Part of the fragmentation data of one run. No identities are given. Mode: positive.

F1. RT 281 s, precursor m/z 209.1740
125.0951 100
181.1601 50
84.0851 36
70.0481 15
153.1031 13
112.0721 6
182.0541 4
126.0431 4

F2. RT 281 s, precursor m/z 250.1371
209.2221 100
191.0861 37
232.0831 25
222.1221 18
223.1281 10
233.1440 10
208.1460 9
137.0961 9
234.0821 7
191.9531 5

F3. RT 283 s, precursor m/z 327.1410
237.1081 100
309.1100 31
238.1150 18
219.0981 18
267.0820 16
220.1261 12
236.0601 10
195.1050 10
249.0951 8
310.1111 8

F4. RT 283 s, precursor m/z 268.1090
240.0741 100
86.0710 23
155.0021 22
240.9051 6
249.1230 4

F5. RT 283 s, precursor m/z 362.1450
236.0731 100
344.1140 32
320.1341 23
302.1331 19
334.1111 19
237.0091 11
262.0520 11
345.1461 8
316.1341 8
268.0991 6

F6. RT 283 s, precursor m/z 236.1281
176.1041 100
120.0681 37
148.0070 10
177.1011 10
208.0920 7
217.9840 6
109.0531 6
164.0591 5
121.0291 5
93.0571 4

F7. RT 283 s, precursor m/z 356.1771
242.1961 100
186.0961 25
338.1151 24
243.1641 14
171.0211 11
339.1420 5
186.9971 5
115.0351 4
253.0701 4
214.1961 4

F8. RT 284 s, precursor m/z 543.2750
525.1120 100
424.1581 55
338.1820 40
526.0571 29
524.1431 27
507.2591 24
508.2661 24
514.1401 22
534.8801 21
477.2570 20

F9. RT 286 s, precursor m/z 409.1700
391.1690 100
343.1380 83
265.1211 14
373.1220 8
392.2370 3

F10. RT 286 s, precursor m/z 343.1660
244.0410 100
150.0911 88
297.1911 63
244.9831 13
298.1880 11
151.0981 10
196.1691 10
198.1130 8
127.1300 3
132.0621 3

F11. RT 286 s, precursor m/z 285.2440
207.1790 100
267.1501 78
225.1740 67
196.1080 66
249.0970 29
208.1160 18
224.2171 17
255.1020 15
268.0900 13
237.1880 10

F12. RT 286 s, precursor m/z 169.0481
150.8060 100
157.1460 87
163.9640 81
152.9320 44

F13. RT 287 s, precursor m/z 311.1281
293.1730 100
221.1411 73
294.0681 71
263.2431 69
284.1821 63
283.0721 54
238.1510 44
266.1390 40
266.9380 31
233.1811 28

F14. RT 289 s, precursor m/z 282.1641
237.1711 100
183.0811 34
254.0671 13

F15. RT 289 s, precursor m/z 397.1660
235.1301 100
378.2300 79
379.1851 73
282.1701 58
368.1521 58
380.1841 56
369.1421 50
284.0741 37
325.1500 24
236.0550 23

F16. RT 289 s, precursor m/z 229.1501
110.1121 100
100.1301 58
185.1751 16
211.1361 16
212.1311 14
130.0421 11
86.0781 10
68.0181 10
82.0641 7
120.0750 6

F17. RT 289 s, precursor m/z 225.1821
182.1111 100
183.1041 21
207.1221 12

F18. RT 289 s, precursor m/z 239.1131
195.1100 100
211.1911 69
221.0801 20
183.1261 11
165.0621 9
182.1881 8
196.1191 8
110.0911 7
220.0821 6
210.1720 6

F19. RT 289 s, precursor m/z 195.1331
177.0731 100
135.1501 21
149.1051 20
178.0271 11
151.0981 7
167.1261 6
147.0391 5
150.1581 4
159.1111 4
166.1371 4

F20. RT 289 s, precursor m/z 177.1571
149.1171 100
135.1130 29
159.0611 23
147.1351 20
150.0601 9
123.1641 8
160.1941 4

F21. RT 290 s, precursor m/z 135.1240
119.9900 100
93.9350 53
107.0850 42
119.0630 23

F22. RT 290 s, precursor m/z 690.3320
633.2900 100
562.2630 61
491.2350 41
662.3210 37
434.2210 37
634.3121 32
406.2131 18
672.2900 15
663.3060 15
563.2040 14

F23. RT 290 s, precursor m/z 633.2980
562.2841 100
605.3401 14
434.1920 14
563.2420 13
491.2291 12
396.1851 6
406.2131 5
534.3130 5
615.3190 4
606.3080 3

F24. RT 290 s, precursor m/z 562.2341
491.2390 100
534.2921 41
492.2361 27
434.2061 22
535.2701 11
435.1710 7
325.2291 3

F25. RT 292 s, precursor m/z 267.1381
208.0641 100
207.0961 81
249.1091 79
182.1041 69
221.1121 52
250.0680 32
197.1361 31
237.1231 27
239.0991 26
223.1661 23

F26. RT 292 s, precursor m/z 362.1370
236.0761 100
320.1060 36
344.0941 23
262.1131 22
302.1111 21
334.1250 18
236.9570 10
345.0610 9
320.9980 9
316.0981 9

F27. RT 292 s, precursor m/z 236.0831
176.0821 100
120.0871 66
148.0451 14
109.0481 13
218.0591 12
176.9990 10
208.1390 7
164.0581 5
219.0261 4
93.0520 4

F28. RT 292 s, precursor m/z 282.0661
182.1161 100
166.0581 15
208.1811 13
197.2211 12
254.1611 11
236.0600 9
118.0000 9
123.0270 7
211.0231 6
110.0501 6

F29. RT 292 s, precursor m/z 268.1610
240.0641 100
86.0881 24
155.0921 19
240.9091 3

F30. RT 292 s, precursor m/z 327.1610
237.1181 100
327.1650 45
309.0980 39
219.0631 36
267.0741 14
209.1890 11
308.1891 10
207.0800 9
249.0891 8
195.1201 8

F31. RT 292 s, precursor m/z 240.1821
155.1101 100
127.1270 12
195.1560 4

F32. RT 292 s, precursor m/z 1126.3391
916.3481 100
1108.4270 46
917.3721 30
1029.3030 26
898.3281 22
859.3911 21
1030.3430 19
1109.4291 17
1011.3231 17
592.2110 16

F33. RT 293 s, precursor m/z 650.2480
632.2811 100
480.2170 65
614.1971 42
481.2081 23
535.2151 22
579.2231 20
383.1120 18
641.1730 18
633.2250 16
584.1970 16

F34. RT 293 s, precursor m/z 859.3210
841.2861 100
649.2690 63
592.1841 31
762.2070 28
744.1700 26
831.3271 25
631.2820 24
621.2270 19
802.3851 17
438.1910 17

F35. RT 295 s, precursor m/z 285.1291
195.1231 100
207.1041 20
196.0601 15
267.1201 13
225.1001 12
249.0641 5
268.1081 4
224.1121 3
208.1000 3

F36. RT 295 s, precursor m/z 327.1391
237.1210 100
219.1610 60
309.1560 40
238.0701 21
267.0661 14
207.0930 14
220.1770 13
310.0990 12
209.1221 12
197.0891 11

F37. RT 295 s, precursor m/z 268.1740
240.0581 100
86.0931 25
155.0941 18

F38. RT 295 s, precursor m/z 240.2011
155.0991 100
86.0281 37
127.1261 14
223.1190 5

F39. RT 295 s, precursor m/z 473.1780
455.1441 100
407.1411 71
454.1681 25
456.1071 24
444.1841 18
406.2341 17
408.1161 16
329.1951 15
250.1571 14
437.0831 9

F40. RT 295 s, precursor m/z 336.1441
171.0911 100
143.0421 35
223.1051 30
166.1751 12
189.0571 12
318.0360 11
120.1100 6
171.9531 5

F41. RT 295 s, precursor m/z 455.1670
407.1800 100
437.1291 22
408.1690 11
438.1080 6
406.2671 4
436.3721 4
418.9651 4
408.9171 3
260.0780 3
426.2041 3

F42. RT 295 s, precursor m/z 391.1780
343.1780 100
373.1940 68
372.2260 21
374.1511 16
344.1060 11
325.1490 10
324.3081 8
363.1371 6
355.1161 6
345.1251 5

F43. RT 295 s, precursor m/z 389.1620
371.1581 100
323.1660 62
372.1991 24
245.1411 13
353.2591 13
324.1080 9
341.1320 7
362.1571 6
361.1271 4
354.1951 4

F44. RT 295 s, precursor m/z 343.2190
244.1291 100
150.0951 86
297.1480 72
298.1301 19
198.1091 15
196.1891 14
245.1301 13
151.1011 10
325.1221 3
127.0830 3

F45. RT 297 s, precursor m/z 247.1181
229.0780 100
230.0490 39
144.0901 28
202.0681 10
201.0471 6
219.1251 5
188.0060 4

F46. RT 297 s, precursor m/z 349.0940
331.1131 100
332.0970 48
229.1080 33
202.0661 25
230.0611 21
271.0641 13
301.1510 12
173.0581 10
330.0471 10
212.0091 10

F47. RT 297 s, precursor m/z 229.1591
183.0951 100
156.0630 92
168.0691 51
170.0621 34
184.0911 31
185.1471 21
212.0710 15
202.0151 9
169.1291 8
157.0591 7

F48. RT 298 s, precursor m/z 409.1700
391.1870 100
343.0901 85
373.2180 11
265.1121 10
392.2021 7
390.2501 7
343.9041 6

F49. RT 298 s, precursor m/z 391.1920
343.1601 100
373.1551 34
344.1701 15
374.1571 10
345.1100 4
355.0920 4
342.2151 3

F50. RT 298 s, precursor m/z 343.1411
244.1171 100
150.0881 91
297.1590 79
298.1071 17
198.0881 12
196.0020 12
245.0190 11
151.0181 8
132.0820 3
325.3231 3

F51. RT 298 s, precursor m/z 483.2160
465.1620 100
466.1561 80
464.1510 68
454.3071 30
446.2661 26
447.2031 26
474.6611 23
473.3690 21
455.1960 20
417.0851 16

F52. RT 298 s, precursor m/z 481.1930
464.0340 100
463.1301 69
453.1920 29
322.0500 25
416.0861 24
446.0670 19
454.0891 18
425.1220 16
465.0511 15
435.3161 15

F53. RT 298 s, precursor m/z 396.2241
368.2231 100
297.1581 49
378.2301 24
226.1130 13
369.2101 11
325.1521 10
254.0521 9
298.1071 7
351.1900 6
367.4101 5

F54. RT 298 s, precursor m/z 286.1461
171.1201 100
116.1141 59
115.0821 35
173.0220 29
189.0951 17
143.0320 15
172.0021 13
257.1641 8
211.2470 8
268.0291 7

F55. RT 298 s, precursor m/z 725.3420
594.3160 100
549.3121 63
612.3511 49
708.2900 48
566.2501 43
424.1920 39
577.2660 34
613.3680 30
567.2661 27
595.1950 25

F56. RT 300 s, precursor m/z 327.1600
237.1061 100
219.0740 61
309.1561 51
267.1561 22
195.0520 21
197.1161 12
219.9770 12
207.0911 11
209.0580 11
249.0380 11

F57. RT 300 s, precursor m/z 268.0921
240.1501 100
86.0791 23
155.0261 17
240.9161 4

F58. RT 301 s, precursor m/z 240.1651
155.0631 100
86.0911 45
127.0731 13
223.1671 11
195.1140 5
143.0261 3

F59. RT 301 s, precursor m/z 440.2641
422.2040 100
377.2111 32
423.1471 27
405.1940 27
412.2391 21
413.3391 9
378.1571 8
404.4071 7
394.2020 6
406.1790 5

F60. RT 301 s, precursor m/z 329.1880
254.1121 100
226.1351 17
255.0871 14
155.0751 13
175.1291 5
311.0621 5
227.1441 3

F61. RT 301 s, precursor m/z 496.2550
478.1861 100
477.1511 59
460.1271 49
430.2071 47
479.2480 35
461.0791 19
459.1340 15
431.2461 14
467.4181 13
487.1711 11

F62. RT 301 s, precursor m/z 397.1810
378.1681 100
379.2090 77
368.1201 67
235.0941 59
380.1601 53
369.1851 38
282.2731 29
352.1870 27
284.0400 19
350.1931 18

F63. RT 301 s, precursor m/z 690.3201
633.2980 100
562.2371 50
491.2811 36
662.3500 31
434.2401 29
634.3151 28
406.2310 13
453.2690 11
563.2751 10
534.2980 10

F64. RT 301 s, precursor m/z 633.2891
562.2950 100
605.3280 15
434.2211 14
491.2321 14
563.2690 11
396.1350 4
534.4030 4
406.2420 4

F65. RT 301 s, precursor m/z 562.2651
491.2261 100
534.2681 39
492.2431 31
434.1880 24
406.2680 9
535.2360 7
506.2060 3
544.2141 3

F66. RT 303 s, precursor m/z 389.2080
371.2100 100
323.1941 67
245.2201 12
372.1580 8
353.2431 6
324.1501 4
370.3971 4

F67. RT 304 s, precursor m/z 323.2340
277.2161 100
164.1451 41
210.1431 40
278.1790 19
165.0941 5
211.1221 5

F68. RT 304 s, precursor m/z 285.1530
195.1591 100
207.1251 20
196.0860 15
267.1490 15
225.1411 13
249.1271 5
208.1120 4

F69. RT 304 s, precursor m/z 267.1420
237.1521 100
249.1210 95
207.0781 89
208.1291 83
182.1301 79
221.1441 62
239.1251 50
223.0881 42
222.1611 40
250.0840 33

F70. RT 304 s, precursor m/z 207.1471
193.1331 100
178.1430 4
180.1700 4

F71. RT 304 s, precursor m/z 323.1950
277.2001 100
210.1131 54
164.1121 41
278.1280 18
165.0761 6
135.0351 4
211.1050 4

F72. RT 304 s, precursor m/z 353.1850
305.1740 100
335.1541 54
323.2521 52
306.1311 24
325.2101 22
336.0870 20
307.1741 18
334.0511 11
324.1700 10
326.1391 8

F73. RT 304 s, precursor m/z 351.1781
334.1420 100
333.1490 89
324.0150 54
323.1971 43
282.0391 42
306.0831 37
305.1560 37
335.2941 27
266.1441 27
308.0311 22

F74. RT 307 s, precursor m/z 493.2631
465.2390 100
475.2630 47
466.3011 22
351.1190 15
406.2261 10
380.1420 10
476.2251 9
396.1681 9
422.2100 8
325.1090 7

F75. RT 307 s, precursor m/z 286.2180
211.1591 100
183.1361 49
212.1131 12
189.1141 6
170.9811 4
116.0501 4
184.0561 3

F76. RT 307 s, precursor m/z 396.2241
368.1960 100
297.1581 73
369.0911 15
378.2771 14
226.0711 12
169.1721 10
228.0220 4
170.1140 3

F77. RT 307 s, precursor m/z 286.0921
155.0411 100
127.1351 37
132.0421 13

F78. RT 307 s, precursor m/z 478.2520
409.1721 100
460.1511 36
410.2081 34
461.1301 29
459.1911 29
364.1991 16
451.1701 14
450.1770 13
441.2570 9
454.2341 8

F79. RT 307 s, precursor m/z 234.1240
188.0981 100
204.0880 68
216.0320 15
189.1121 9
205.0401 9
175.0711 8
203.0971 5
206.1191 5
146.1031 5
176.0631 4

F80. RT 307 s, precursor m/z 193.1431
150.9931 100
177.0760 50
149.0321 27
150.0311 16
166.0601 10
176.2131 9
123.0500 8
152.0350 7
177.9461 5
137.0901 5

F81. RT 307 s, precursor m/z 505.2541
448.2321 100
477.2541 35
420.1721 33
449.2551 27
487.2300 16
486.3000 15
478.2301 10
488.1271 10
421.1481 7
238.1010 7

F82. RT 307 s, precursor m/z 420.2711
392.2101 100
238.0401 78
335.0941 65
183.1881 58
393.2121 25
336.2010 16
210.0891 16
220.0300 10
307.3011 10
236.1120 9

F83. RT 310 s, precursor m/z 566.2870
548.3030 100
538.2300 40
549.3500 29
539.3401 15
521.1960 14
509.1420 7
452.2630 7
491.1060 6
469.1641 6
454.1950 5

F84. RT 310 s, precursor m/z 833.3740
815.3400 100
814.3271 44
816.3260 42
796.2870 34
798.3721 27
823.5270 27
824.3801 20
679.1450 20
809.4951 17
805.4410 16

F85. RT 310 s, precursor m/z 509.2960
481.2641 100
491.2261 54
482.2161 24
464.1780 17
285.1120 15
492.1840 13
438.1511 12
396.1731 11
381.1981 11
384.1340 7

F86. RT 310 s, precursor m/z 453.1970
435.2350 100
425.2541 72
354.2090 27
436.1971 24
426.2020 22
408.2131 19
357.1890 12
297.1431 10
434.1711 10
355.1941 8

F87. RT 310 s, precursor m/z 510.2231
492.2540 100
482.2610 44
491.2411 38
411.2350 19
493.2761 19
481.2240 11
465.2531 10
453.1380 10
483.0560 9
212.1501 4

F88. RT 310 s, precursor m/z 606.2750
589.2371 100
588.2090 95
587.2911 92
570.1370 60
571.1810 51
492.3091 45
490.0810 43
540.2350 37
579.1111 37
596.9501 37

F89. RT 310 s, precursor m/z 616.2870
597.2681 100
598.2731 81
580.3541 58
599.2200 50
550.1680 49
579.2720 45
581.1711 27
571.2350 27
501.1350 26
592.2510 22

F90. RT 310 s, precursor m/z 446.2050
418.2131 100
428.2031 44
299.0630 24
429.2191 15
333.1241 15
419.1240 14
318.1410 13
242.0910 12
188.1921 11
401.1741 8

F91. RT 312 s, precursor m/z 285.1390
195.1231 100
207.1191 20
196.1051 15
267.0941 14
225.0921 12
249.1121 6
208.1721 3
224.1321 3
268.0620 3

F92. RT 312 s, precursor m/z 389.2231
371.2281 100
323.1780 69
245.1961 10
372.1611 10
324.2281 7
353.1801 7

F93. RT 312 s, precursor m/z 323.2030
277.2370 100
210.0941 45
164.1211 39
278.2041 21
165.0750 5
135.1361 4
211.0951 4

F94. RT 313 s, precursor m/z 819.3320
801.3130 100
673.2751 50
356.0641 23
674.2510 19
802.3521 17
687.2200 10
691.1560 7
688.1860 7
669.3110 5
446.0490 4

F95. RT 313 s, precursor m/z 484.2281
465.2750 100
466.1951 70
467.1541 35
455.2131 34
456.2140 26
447.3761 25
339.1451 22
474.4391 19
459.7461 16
368.0441 15

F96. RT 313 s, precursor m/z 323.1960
277.1511 100
210.1391 51
164.1101 42
278.1181 25
165.0511 6
305.1690 4
135.1541 3
211.1491 3

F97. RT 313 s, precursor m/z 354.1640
305.2021 100
336.1740 99
335.1691 92
325.1541 75
158.0581 58
326.1521 47
323.1890 45
307.1641 36
306.1141 34
337.1050 30

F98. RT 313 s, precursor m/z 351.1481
333.1611 100
334.0590 83
323.1540 71
306.1911 54
305.2090 53
291.1270 41
266.1450 38
324.1091 34
282.2061 34
321.2561 28

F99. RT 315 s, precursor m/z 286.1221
155.0221 100
127.1291 33
132.0241 14
156.0070 4

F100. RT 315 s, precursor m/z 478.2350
409.1741 100
459.1391 28
461.0981 25
460.1320 21
410.1990 19
450.2821 14
451.4071 10
412.2241 10
455.1331 9
411.1530 8

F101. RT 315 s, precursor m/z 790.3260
773.2980 100
456.2820 53
774.3331 42
715.3000 39
772.3580 30
457.2801 17
716.2161 14
569.2690 13
381.2050 12
733.3230 12

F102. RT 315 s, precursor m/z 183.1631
138.1001 100
155.0461 60
72.0511 43
129.0741 9
84.0261 5
139.0751 3

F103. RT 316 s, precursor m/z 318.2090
290.1741 100
209.1771 49
300.1801 22
291.2200 22
176.1041 8
210.1570 6
301.1960 4
125.1101 4
175.1271 4

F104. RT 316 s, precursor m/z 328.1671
209.1501 100
125.0961 29
309.2180 24
310.1830 13
300.1601 13
210.1260 12
181.1811 11
195.0900 7
311.1070 7
182.1101 5

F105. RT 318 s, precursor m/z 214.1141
81.0251 100
186.1331 65
172.1221 29
185.1691 19
171.0641 8
133.0371 7
187.0931 7
168.0970 6
196.1431 6
149.0500 6

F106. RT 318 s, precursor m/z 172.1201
144.0891 100
130.1231 90
145.0781 12
117.0551 7
158.0651 6
131.0291 5
143.1241 4
153.9690 4

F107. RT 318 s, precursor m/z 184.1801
139.1371 100
156.1201 76
138.1201 29
73.0431 23
155.0901 15
140.0701 7
129.1380 6
130.0421 6
157.0941 6
84.0411 4

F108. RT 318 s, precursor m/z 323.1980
277.1660 100
210.1471 54
164.1261 39
278.1350 23
165.0750 7
305.1960 3

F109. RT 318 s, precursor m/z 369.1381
351.1901 100
303.1051 90
333.1461 77
352.1211 58
225.1220 29
341.1601 27
254.1421 22
304.0451 19
323.2050 19
321.1211 19

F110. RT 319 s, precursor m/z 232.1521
214.0880 100
172.0991 72
173.0871 60
186.0601 44
160.0681 10
202.1070 10
174.0470 9
215.0821 8
130.1161 8
203.0691 7

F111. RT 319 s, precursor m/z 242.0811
214.1181 100
186.0461 18
213.1601 17
215.0901 16
224.0571 13
172.0551 10
200.0281 10
198.1251 9
199.1041 7
195.1101 7

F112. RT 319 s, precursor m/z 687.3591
651.2451 100
669.2681 83
678.1061 75
663.3431 65
670.2791 55
668.3141 48
652.2070 41
621.3361 33
679.0630 27
650.5781 27

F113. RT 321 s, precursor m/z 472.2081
444.2061 100
454.1891 94
455.1701 29
445.2111 23
375.0911 13
387.1240 12
427.1381 11
325.1541 9
268.1320 8
290.1320 4

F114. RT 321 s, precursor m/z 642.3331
623.2870 100
624.2281 66
625.3030 51
605.2541 39
614.3000 24
606.1620 18
567.1191 16
575.2950 14
597.3080 14
632.8251 12

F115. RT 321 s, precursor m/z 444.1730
427.1701 100
290.1511 83
257.0930 43
229.1440 40
428.1111 24
291.1691 18
325.1781 16
370.2200 13
347.2251 13
187.9901 11

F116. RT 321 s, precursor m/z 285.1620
195.1531 100
207.1461 18
267.1060 17
196.0981 16
225.0911 13
240.0991 12
249.1430 5
208.0870 4
268.1140 4
224.1151 4

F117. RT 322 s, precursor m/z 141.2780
113.0880 100
85.0911 63
98.0351 12
86.0791 6
96.0521 5
114.0271 4

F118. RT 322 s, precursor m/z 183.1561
155.1321 100
138.1481 78
72.0791 16
70.0331 10
127.1000 5
84.0091 3
129.1261 3
156.1030 3
166.0261 3
140.1381 3

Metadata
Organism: Trichophyton erinacei
Mass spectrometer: Orbitrap Fusion
Strain: IMI 101051
Extract: HP-20 resin, acetone eluate
Medium: Sabouraud dextrose broth
Material: culture broth extract
Dataset: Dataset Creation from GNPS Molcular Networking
